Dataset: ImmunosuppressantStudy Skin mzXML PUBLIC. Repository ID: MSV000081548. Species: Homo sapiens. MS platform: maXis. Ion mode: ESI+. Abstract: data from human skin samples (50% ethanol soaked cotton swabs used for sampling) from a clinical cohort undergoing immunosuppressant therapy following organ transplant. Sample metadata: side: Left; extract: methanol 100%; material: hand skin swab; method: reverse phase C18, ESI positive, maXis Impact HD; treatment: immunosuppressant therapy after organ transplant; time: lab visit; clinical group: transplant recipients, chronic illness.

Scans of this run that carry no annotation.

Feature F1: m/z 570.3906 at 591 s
173.1520 (18)
177.0878 (11)
209.0757 (10)
231.1940 (11)
235.0928 (11)
369.2666 (10)
379.7543 (10)
389.2578 (12)
437.2982 (10)
446.3070 (11)
487.3235 (11)
552.3879 (10)
563.3738 (10)
570.3926 (100)

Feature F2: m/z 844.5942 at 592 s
115.1111 (10)
117.0910 (4)
173.1531 (20)
174.1558 (4)
185.1331 (6)
214.1552 (5)
231.1958 (10)
272.1985 (3)
369.2616 (3)
371.2394 (4)
429.2836 (4)
487.3214 (4)
543.3873 (3)
844.5938 (100)

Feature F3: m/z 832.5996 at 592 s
115.1110 (30)
117.0889 (31)
173.1529 (100)
174.1574 (17)
175.1336 (19)
231.1934 (44)
232.2003 (13)
233.1750 (32)
311.2180 (14)
371.2391 (14)
429.2864 (14)
487.3248 (13)
543.3798 (17)
601.4179 (16)

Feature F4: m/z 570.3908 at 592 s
115.1092 (6)
132.1125 (7)
173.1543 (22)
173.1794 (6)
233.1758 (6)
311.2260 (6)
329.1674 (8)
379.1643 (7)
429.2761 (9)
485.3318 (12)
563.3804 (6)
570.3914 (100)

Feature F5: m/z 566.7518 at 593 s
115.1117 (49)
117.0921 (80)
173.1534 (84)
231.1946 (47)
299.3064 (48)
309.1674 (47)
310.3135 (77)
311.2137 (100)
313.1977 (79)
329.2378 (50)
369.2592 (63)
371.2368 (91)
389.2510 (49)
485.3426 (46)

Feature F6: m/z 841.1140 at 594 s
115.1118 (36)
117.0911 (21)
173.1535 (100)
174.1577 (13)
175.1320 (12)
185.1345 (17)
214.1543 (21)
231.1955 (34)
233.1749 (18)
243.1760 (10)
289.2379 (15)
369.2619 (12)
371.2380 (10)
429.2836 (10)

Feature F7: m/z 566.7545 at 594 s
115.1112 (100)
117.0883 (60)
173.1528 (66)
175.1310 (43)
233.1769 (37)
282.2781 (53)
299.1274 (51)
311.2156 (68)
311.3073 (38)
369.2711 (39)
379.2605 (37)
408.2812 (42)
563.3815 (44)
564.3817 (47)

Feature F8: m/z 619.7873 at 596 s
115.0732 (65)
157.1230 (71)
212.0010 (60)
327.8352 (78)
334.9478 (70)
371.2364 (81)
391.9796 (75)
393.9638 (100)
455.9815 (67)
540.0056 (78)
558.0125 (65)
573.3663 (68)
604.7593 (73)
616.5502 (79)
